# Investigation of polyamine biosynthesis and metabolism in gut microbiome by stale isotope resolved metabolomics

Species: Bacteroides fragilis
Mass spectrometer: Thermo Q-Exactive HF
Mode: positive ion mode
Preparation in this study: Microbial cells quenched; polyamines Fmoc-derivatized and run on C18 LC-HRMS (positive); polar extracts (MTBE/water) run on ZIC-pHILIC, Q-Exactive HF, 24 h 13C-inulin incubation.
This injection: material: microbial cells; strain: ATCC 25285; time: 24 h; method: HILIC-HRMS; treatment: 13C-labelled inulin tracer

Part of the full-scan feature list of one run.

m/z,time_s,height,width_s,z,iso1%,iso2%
543.914,563,3.9e5,13,3,83,-
212.005,564,7.1e5,18,-,-,-
88.048,564,6.9e5,5,-,-,-
225.123,564,2.6e5,13,-,-,-
470.236,565,2.6e6,18,-,-,-
306.167,565,8.2e5,16,-,-,-
276.119,565,6.8e5,36,1,15,-
104.065,565,3.2e5,7,-,-,-
374.166,565,2.3e5,10,-,-,-
103.953,565,2.2e5,3,-,-,-
451.711,565,2.2e5,8,-,-,-
130.050,565,1.7e6,10,-,-,-
190.071,565,5.6e5,23,-,-,-
107.081,565,4.4e5,6,-,-,-
194.048,565,2.3e5,16,-,-,-
104.067,566,1.1e6,6,-,-,-
132.102,566,5.4e5,26,-,-,-
114.092,566,6.8e5,39,-,-,-
539.266,566,4.8e5,11,3,103,-
384.403,566,4.6e5,25,-,-,-
570.300,566,4.2e5,14,1,28,-
306.668,566,2.5e5,9,-,-,-
104.074,567,9.0e5,6,-,-,-
103.997,567,3.5e5,5,-,-,-
373.172,567,3.4e5,13,-,-,-
133.061,568,9.6e5,13,-,-,-
103.997,568,3.5e5,9,-,-,-
289.187,568,2.1e5,13,-,-,-
107.081,568,5.7e5,3,-,-,-
414.265,569,2.7e5,9,-,-,-
245.077,569,6.9e5,17,-,-,-
202.611,570,3.3e5,7,-,-,-
190.119,571,2.5e6,15,1,7,-
175.108,571,8.8e5,19,-,-,-
104.011,572,8.1e5,5,-,-,-
413.763,572,3.9e5,17,-,-,-
104.146,572,3.5e5,4,-,-,-
304.162,572,4.6e5,13,-,-,-
173.092,572,2.5e5,16,-,-,-
132.077,573,2.3e6,8,-,-,-
